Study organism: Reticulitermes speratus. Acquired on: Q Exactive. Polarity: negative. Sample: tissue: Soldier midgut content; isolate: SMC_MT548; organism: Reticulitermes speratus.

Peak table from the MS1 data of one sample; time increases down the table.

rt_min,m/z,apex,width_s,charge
2.55,342.0515,1.3e5,5,-
2.57,231.9310,1.6e6,20,-
2.57,235.9255,1.1e6,29,-
2.57,660.7080,5.7e5,5,-
2.57,352.8531,4.6e5,10,-
2.57,362.8749,3.7e5,29,-
2.57,390.8697,3.4e5,25,1
2.57,511.7908,3.2e5,5,1
2.57,348.8585,3.0e5,8,-
2.57,361.8890,2.8e5,5,-
2.57,304.9137,2.7e5,8,-
2.57,539.7857,2.3e5,5,-
2.57,349.8667,2.2e5,5,-
2.57,507.7961,1.7e5,22,1
2.57,250.9795,1.6e5,47,-
2.57,529.8011,1.6e5,5,-
2.57,367.9058,1.6e5,8,-
2.57,239.9025,1.5e5,407,-
2.57,658.7119,1.4e5,10,-
2.57,232.9306,1.4e5,22,-
2.57,656.7143,1.3e5,5,-
2.57,225.8965,1.3e5,16,-
2.57,465.7853,1.2e5,15,-
2.57,319.9051,1.2e5,31,1
2.57,474.9819,1.1e5,22,-
2.57,233.9299,1.1e5,16,-
2.57,351.8671,1.0e5,27,-
2.57,319.8890,9.8e4,13,-
2.57,412.8517,9.7e4,25,-
2.57,418.8645,9.3e4,5,-
2.57,333.8944,8.7e4,8,-
2.57,496.7882,8.4e4,5,-
2.57,229.9365,7.7e4,20,-
2.57,436.8144,7.7e4,8,-
2.57,379.8630,7.4e4,10,-
2.57,432.8194,7.2e4,8,-
2.57,429.8758,7.1e4,5,-
2.57,306.8587,6.9e4,35,-
2.57,377.8611,6.6e4,10,-
2.57,348.8694,6.2e4,8,-
2.57,484.8331,6.0e4,16,-
2.57,505.8006,6.0e4,20,-
2.57,407.8609,5.8e4,49,-
2.57,486.8509,5.6e4,5,-
2.57,533.7728,5.5e4,18,-
2.57,524.9784,5.3e4,41,-
2.57,458.8587,5.1e4,5,-
2.57,445.8497,5.0e4,8,-
2.57,449.8450,4.9e4,5,-
2.57,500.8056,4.6e4,5,-
2.57,311.8514,4.6e4,20,-
2.57,379.9352,4.3e4,5,-
2.57,304.8691,4.2e4,10,-
2.57,435.8928,3.7e4,15,-
2.57,408.8798,3.5e4,8,-
2.60,416.8459,1.7e5,25,-
2.60,365.8832,1.5e5,127,-
2.60,250.1445,8.1e4,79,-
2.60,309.8558,6.6e4,16,-
2.60,350.8573,5.0e4,8,-
2.60,356.8301,4.7e4,15,-
2.60,291.8833,4.4e4,13,-
2.60,229.8736,3.8e4,118,-
2.60,227.8938,3.7e4,8,-
2.60,425.8626,3.5e4,30,-
2.64,233.1541,5.6e5,73,1
2.64,420.8405,1.4e5,49,-
2.64,371.9003,6.7e4,237,-
2.64,488.8271,5.6e4,16,1
2.68,323.8998,1.9e5,616,-
2.68,363.8924,9.3e4,127,-
2.68,337.9160,4.9e4,35,-
2.68,378.9072,4.3e4,153,-
2.72,387.8926,7.2e4,29,-
2.72,395.8636,5.3e4,105,-
2.76,334.9391,1.1e5,334,-
2.76,306.0762,1.1e5,79,1
2.76,521.8119,4.7e4,27,-
2.76,238.9564,4.4e4,262,-
2.76,376.8903,4.3e4,29,1
2.79,391.8871,1.3e5,432,-
2.79,363.8753,5.9e4,30,-
2.79,359.8978,5.9e4,29,-
2.82,336.8584,2.0e5,12,-
2.82,420.2497,1.7e5,10,1
2.82,374.2443,8.3e4,10,-
2.89,257.9540,6.5e4,43,-
2.89,338.9157,4.7e4,78,-
2.92,366.9110,1.0e5,130,-
2.97,295.9048,9.9e4,282,-
3.09,224.9646,4.6e4,246,-
3.11,456.8845,3.6e4,55,-
3.14,362.9336,1.0e5,403,-
3.14,440.9106,8.9e4,287,-
3.14,606.0731,4.7e4,111,-
3.14,242.9753,4.6e4,372,-
3.16,270.9706,2.1e5,680,-
3.20,336.8585,1.2e5,8,-
3.24,222.9841,1.0e5,388,-
3.27,459.8742,4.6e4,111,-
3.41,266.9517,1.2e5,453,-
3.44,303.9131,6.3e4,1508,-
3.51,256.9548,1.3e6,1017,-
3.51,336.8582,8.2e4,10,-
3.51,469.8293,4.3e4,12,-
3.54,293.1757,6.5e5,10,1
3.54,236.1048,1.0e5,10,-
3.54,409.1441,9.3e4,10,1
3.54,438.0974,5.2e4,10,-
3.58,361.1629,9.3e4,10,-
3.58,328.9033,4.1e4,108,-
3.76,288.9267,4.5e4,166,-
3.79,294.9463,1.6e5,477,-
3.79,327.8768,5.8e4,587,-
4.37,336.8582,8.9e4,9,-
4.37,472.8331,6.0e4,7,-
4.37,443.8300,5.1e4,15,-
4.37,414.8769,3.5e4,11,-
4.49,431.1829,5.5e4,7,-
4.67,336.8583,5.1e5,8,1
4.67,307.8555,2.7e5,8,1
4.67,320.8858,2.3e5,9,-
4.67,278.9022,2.3e5,8,-
4.67,346.8894,1.4e5,12,-
4.67,258.9159,1.2e5,8,-
4.67,388.8734,9.6e4,13,-
4.67,472.8330,9.6e4,8,-
4.67,335.8611,9.0e4,8,-
4.67,349.8666,7.0e4,9,-
4.67,521.7726,6.6e4,8,-
4.67,334.8630,6.4e4,13,-
4.67,258.9516,6.1e4,351,-
4.67,498.7831,5.7e4,12,-
4.67,272.9671,5.5e4,643,-
4.67,324.9080,5.5e4,8,-
4.67,566.7704,5.4e4,11,-
4.67,328.8847,5.2e4,12,-
4.67,424.8665,4.0e4,8,-
4.67,305.8601,3.9e4,12,-
4.67,437.8131,3.7e4,27,-
4.95,254.9563,1.6e5,943,-
5.01,342.9470,4.2e4,591,-
5.06,228.9596,1.2e5,705,-
5.12,254.9754,5.6e4,998,-
5.24,336.8583,3.1e5,7,-
5.24,472.8330,9.3e4,7,1
5.24,466.8159,8.3e4,12,-
5.24,521.7730,6.8e4,9,-
5.24,396.8370,5.4e4,10,-
5.24,349.8665,4.9e4,35,-
5.24,404.8461,4.3e4,12,-
5.42,298.9233,4.8e4,367,-
5.54,253.9599,4.3e4,185,-
5.57,280.9404,6.0e4,638,-
5.83,258.9590,3.9e4,277,-
5.94,324.9420,3.9e4,68,-
6.07,427.1214,3.7e4,7,-
6.07,257.9591,3.7e4,34,-
6.10,265.1476,2.5e6,11,1
6.10,333.1350,2.1e5,11,1
6.10,350.1248,7.9e4,11,-
6.10,395.1050,6.1e4,7,-
6.10,399.1264,5.8e4,9,-
6.10,346.0552,5.0e4,861,-
6.10,349.1085,4.5e4,9,-
6.10,401.1218,3.5e4,7,-
6.15,329.8657,3.7e4,103,-
6.24,297.1526,4.2e5,18,1
6.28,365.1396,3.9e4,15,-
6.65,297.1525,2.2e5,10,1
7.33,336.9303,5.6e4,834,-
7.42,376.9224,3.6e4,55,-
7.60,391.2849,8.5e4,10,1
7.60,437.2901,4.0e4,8,-
7.74,309.1738,1.0e5,10,-
7.97,262.9208,3.7e4,148,-
8.00,311.1683,1.2e6,20,1
8.00,279.1632,4.0e4,9,-
8.03,379.1555,1.2e5,22,1
8.03,354.0608,4.3e4,344,-
8.03,275.1683,3.7e4,8,-
8.55,280.9257,3.9e4,27,-
8.57,311.1683,5.7e5,10,1
8.57,379.1555,4.7e4,10,-
8.57,353.1998,4.6e4,10,-
9.36,379.1368,4.2e4,86,-
9.50,336.8583,5.0e4,9,-
9.53,472.8334,3.5e4,13,-
9.81,336.8582,8.5e4,8,-
9.81,335.8616,5.2e4,9,-
9.81,472.8333,5.1e4,11,-
9.81,324.9076,4.1e4,17,-
10.01,325.1838,1.2e6,14,1
10.01,308.9350,8.2e4,996,-
10.05,393.1713,1.1e5,11,1
10.05,409.1446,4.7e4,11,-
10.08,293.1790,6.7e5,11,1
10.08,336.8584,1.3e5,7,1
10.08,361.1665,5.1e4,11,-
10.08,349.8663,3.5e4,7,-
